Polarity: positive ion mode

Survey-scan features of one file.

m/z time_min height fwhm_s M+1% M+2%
145.936 0.09 2.5e1 3 - -
258.890 0.12 1.4e1 8 - -
186.960 0.14 2.3e1 2 - -
135.942 0.14 1.2e1 7 - -
145.931 0.14 3.2e1 10 - -
113.968 0.15 4.7e1 3 - -
118.945 0.17 1.3e1 7 - -
102.093 0.19 1.1e1 3 - -
118.947 0.25 1.6e1 4 - -
158.963 0.26 7.8e1 14 - -
142.962 0.32 1.1e1 6 - -
118.943 0.36 1.2e1 10 - -
135.944 0.43 1.4e1 8 - -
113.965 0.45 5.6e1 31 - -
145.930 0.47 2.9e1 6 - -
158.961 0.48 7.7e1 16 - -
143.956 0.48 1.8e1 5 - -
135.947 0.52 1.6e1 5 - -
112.962 0.56 1.1e1 5 - -
128.952 0.58 3.3e1 6 - -
107.954 0.60 1.2e1 2 - -
135.944 0.63 1.5e1 5 - -
149.953 0.63 1.3e1 5 - -
118.945 0.63 1.1e1 4 - -
186.962 0.63 2.0e1 6 - -
128.955 0.64 3.4e1 3 - -
145.937 0.64 2.9e1 4 - -
129.143 0.68 1.7e1 5 - -
270.949 0.70 7.5e1 2 - -
242.005 0.70 3.0e1 3 - -
497.910 0.70 2.1e1 4 - -
156.015 0.70 1.8e1 4 - -
368.883 0.70 1.7e1 3 - -
110.310 0.70 1.2e1 4 - -
256.942 0.71 6.1e1 3 - -
100.026 0.71 5.1e1 4 - -
285.893 0.71 4.2e1 4 - -
783.813 0.71 1.5e1 3 - -
415.885 0.72 7.8e1 3 - -
201.977 0.72 7.6e1 3 - -
700.804 0.72 6.3e1 4 - -
269.951 0.72 5.1e1 4 - -
105.004 0.72 3.9e1 5 - -
110.266 0.72 3.5e1 3 - -
152.036 0.72 2.8e1 4 - -
265.934 0.72 2.2e1 4 - -
646.833 0.72 1.9e1 4 - -
227.986 0.72 1.9e1 3 - -
127.024 0.72 1.7e1 3 - -
758.823 0.72 1.6e1 4 - -
451.899 0.72 1.6e1 3 - -
383.933 0.73 6.3e1 4 - -
644.843 0.73 4.1e1 5 - -
116.987 0.73 2.9e1 4 - -
117.947 0.74 6.1e1 3 - -
222.911 0.74 2.3e1 4 - -
612.716 0.78 7.1e1 3 - -
714.654 0.78 5.4e1 3 - -
207.894 0.79 7.3e1 3 - -
872.552 0.79 6.6e1 3 - -
1043.482 0.79 4.8e1 2 - -
965.517 0.79 4.5e1 4 - -
879.568 0.79 3.7e1 4 - -
1010.477 0.80 5.3e1 2 - -
1362.328 0.80 5.2e1 2 - -
1245.407 0.80 4.3e1 2 - -
446.758 0.84 6.6e1 4 - -
472.855 0.85 4.6e1 4 - -
298.993 0.85 3.6e1 3 - -
744.706 0.85 2.1e1 3 - -
149.066 0.85 7.2e1 4 - -
120.066 0.85 6.5e1 4 - -
252.975 0.85 3.8e1 4 - -
118.088 0.87 3.5e1 3 - -
264.023 0.92 7.6e1 8 - -
265.015 0.92 6.2e1 4 - -
527.156 0.93 6.2e1 2 - -
115.039 0.93 3.8e1 4 - -
1189.429 0.93 3.6e1 3 - -
129.018 0.93 1.8e1 6 - -
712.195 0.94 7.1e1 2 - -
885.250 0.94 6.1e1 2 - -
279.053 0.94 6.0e1 4 - -
364.069 0.94 4.4e1 2 - -
525.667 0.94 3.1e1 3 - -
106.050 0.94 2.7e1 5 - -
351.079 0.94 2.0e1 2 - -
366.114 0.95 7.2e1 5 - -
514.128 0.95 6.7e1 3 - -
558.092 0.95 5.2e1 5 - -
152.057 0.95 4.4e1 3 - -
631.155 0.95 2.9e1 4 - -
381.549 0.96 6.9e1 3 - -
1543.336 0.96 6.0e1 3 - -
396.035 0.96 5.5e1 11 - -
837.127 0.96 4.5e1 6 - -
475.174 0.96 3.4e1 3 - -
305.137 0.96 1.9e1 4 - -
265.020 0.96 5.9e1 6 - -
366.106 0.96 5.0e1 6 - -
777.129 0.96 2.9e1 3 - -
397.041 0.96 2.4e1 4 - -
553.062 0.97 6.0e1 3 - -
1239.206 0.97 4.9e1 3 - -
499.118 0.97 3.9e1 6 - -
1202.236 0.97 3.1e1 3 - -
806.179 0.97 1.4e1 4 - -
455.015 0.98 5.2e1 7 - -
219.029 0.98 2.3e1 3 - -
451.045 0.99 2.1e1 4 - -
147.078 1.00 5.2e1 14 - -
899.071 1.00 1.9e1 4 - -
519.007 1.01 4.6e1 5 - -
210.943 1.01 4.4e1 4 - -
174.893 1.01 2.9e1 4 - -
106.052 1.01 1.7e1 3 - -
275.989 1.01 4.3e1 6 - -
325.110 1.01 2.8e1 3 - -
913.034 1.01 1.3e1 5 - -
367.098 1.01 1.2e1 3 - -
565.054 1.02 2.4e1 4 - -
489.187 1.04 2.9e1 5 - -
230.990 1.04 2.7e1 6 - -
145.046 1.04 2.2e1 7 - -
463.062 1.06 2.3e1 7 - -
495.013 1.07 3.9e1 3 - -
231.976 1.07 1.4e1 6 - -
348.067 1.09 2.3e1 3 - -
148.062 1.11 6.8e1 13 - -
280.949 1.11 3.1e1 4 - -
261.044 1.11 1.9e1 4 - -
141.015 1.12 1.5e1 5 - -
322.970 1.12 3.5e1 3 - -
138.054 1.12 2.4e1 11 - -
134.046 1.12 2.3e1 4 - -
243.986 1.12 1.3e1 5 - -
264.017 1.13 2.0e1 6 - -
244.986 1.13 1.9e1 4 - -
113.965 1.13 1.6e1 11 - -
133.060 1.14 2.0e1 3 - -
169.013 1.15 4.8e1 7 - -
157.010 1.15 3.3e1 8 - -
184.073 1.15 1.3e1 6 - -
543.122 1.16 2.7e1 4 - -
113.022 1.16 2.1e1 5 - -
363.002 1.19 3.6e1 3 - -
133.064 1.19 1.4e1 4 - -
325.048 1.20 4.2e1 6 - -
113.026 1.20 1.6e1 5 - -
115.038 1.21 1.7e1 6 - -
231.001 1.22 1.3e1 4 - -
102.057 1.23 1.3e1 7 - -
158.965 1.24 2.2e1 7 - -
128.951 1.24 1.9e1 15 - -
138.059 1.26 1.3e1 8 - -
141.958 1.27 2.7e1 11 - -
130.050 1.28 4.6e1 16 - -
152.056 1.29 3.6e1 5 - -
152.059 1.29 4.1e1 5 - -
127.039 1.29 2.5e1 4 - -
460.205 1.30 3.0e1 4 - -
273.986 1.30 2.3e1 4 - -
217.949 1.30 1.5e1 3 - -
405.970 1.30 1.4e1 3 - -
356.150 1.31 1.9e1 3 - -
157.016 1.32 2.9e1 9 - -
146.095 1.33 6.6e1 3 - -
136.064 1.33 5.3e1 4 - -
148.059 1.33 4.2e1 3 - -
147.080 1.33 2.6e1 4 - -
124.039 1.34 3.7e1 4 - -
382.085 1.34 2.6e1 5 - -
145.966 1.34 1.9e1 5 - -
143.035 1.35 2.4e1 16 - -
185.008 1.36 5.7e1 5 - -
169.017 1.36 3.2e1 5 - -
113.966 1.36 2.3e1 11 - -
158.961 1.38 2.7e1 8 - -
189.038 1.39 2.8e1 7 - -
143.033 1.40 1.8e1 4 - -
419.960 1.41 2.2e1 5 - -
134.039 1.41 1.4e1 4 - -
114.973 1.41 1.2e1 6 - -
130.969 1.42 2.2e1 7 - -
407.997 1.42 1.3e1 6 - -
104.054 1.44 4.6e1 5 - -
152.060 1.44 1.8e1 4 - -
143.953 1.44 1.3e1 5 - -
191.015 1.45 1.4e1 4 - -
148.060 1.45 3.4e1 7 - -
451.976 1.46 2.4e1 3 - -
461.969 1.46 1.8e1 7 - -
329.926 1.47 1.6e1 7 - -
462.977 1.49 3.0e1 4 40 -
127.041 1.49 1.5e1 8 - -
227.015 1.50 5.3e1 4 - -
141.017 1.50 4.1e1 3 - -
187.107 1.50 1.2e1 5 - -
113.023 1.51 5.1e1 8 - -
125.022 1.51 3.8e1 6 - -
